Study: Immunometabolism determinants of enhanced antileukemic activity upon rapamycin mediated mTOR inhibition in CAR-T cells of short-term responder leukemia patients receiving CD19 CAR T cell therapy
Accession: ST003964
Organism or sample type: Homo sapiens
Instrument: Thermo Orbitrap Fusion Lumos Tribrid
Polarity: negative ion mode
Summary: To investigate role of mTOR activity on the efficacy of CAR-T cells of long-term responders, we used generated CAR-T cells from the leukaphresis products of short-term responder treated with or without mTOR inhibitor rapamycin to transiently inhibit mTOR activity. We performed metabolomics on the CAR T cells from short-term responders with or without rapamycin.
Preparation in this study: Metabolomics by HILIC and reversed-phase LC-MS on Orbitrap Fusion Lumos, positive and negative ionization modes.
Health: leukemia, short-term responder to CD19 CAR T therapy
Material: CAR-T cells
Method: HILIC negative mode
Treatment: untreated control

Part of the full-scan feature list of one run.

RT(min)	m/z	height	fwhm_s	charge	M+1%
11.84	302.1011	8.9e4	5	-	-
11.84	218.0670	8.8e4	4	-	-
11.84	573.2195	6.8e4	3	-	-
11.84	214.0486	6.5e4	4	-	-
11.84	195.0509	5.5e4	42	-	-
11.85	402.1647	3.6e5	4	1	14
11.85	128.0353	2.7e5	7	1	6
11.85	354.0726	1.4e5	5	-	-
11.85	230.0395	1.0e5	7	-	-
11.85	361.0742	7.0e4	5	-	-
11.85	114.0276	6.7e4	6	-	-
11.85	484.1679	5.5e4	4	-	-
11.85	135.0299	4.1e4	34	-	-
11.85	146.0589	6.4e4	7	-	-
11.85	101.0721	4.3e4	8	-	-
11.87	94.9806	2.4e5	3	-	-
11.87	397.0045	1.3e5	5	1	13
11.87	320.0274	7.8e4	5	-	-
11.87	321.0234	7.1e4	5	-	-
11.87	378.9940	5.8e4	6	-	-
11.87	395.1161	4.6e4	6	-	-
11.88	309.0682	1.3e5	8	-	-
11.88	139.8971	6.2e4	5	-	-
11.88	303.0512	6.1e4	7	-	-
11.88	145.0670	5.1e4	5	-	-
11.88	203.0207	5.0e4	7	-	-
11.88	391.0713	4.4e4	8	-	-
11.88	167.0438	4.3e4	7	-	-
11.89	161.0092	2.0e5	8	-	-
11.90	98.9720	4.4e5	6	-	-
11.90	278.0005	2.8e5	14	-	-
11.90	87.0088	2.7e5	5	-	-
11.90	162.0155	2.2e5	7	-	-
11.90	272.0865	1.7e5	4	-	-
11.90	265.0207	1.3e5	7	-	-
11.90	74.0357	7.5e4	8	-	-
11.93	325.1255	2.2e5	3	1	11
11.94	161.0456	3.9e5	4	-	-
11.94	284.0988	3.5e5	4	1	9
11.94	74.0247	1.7e5	8	-	-
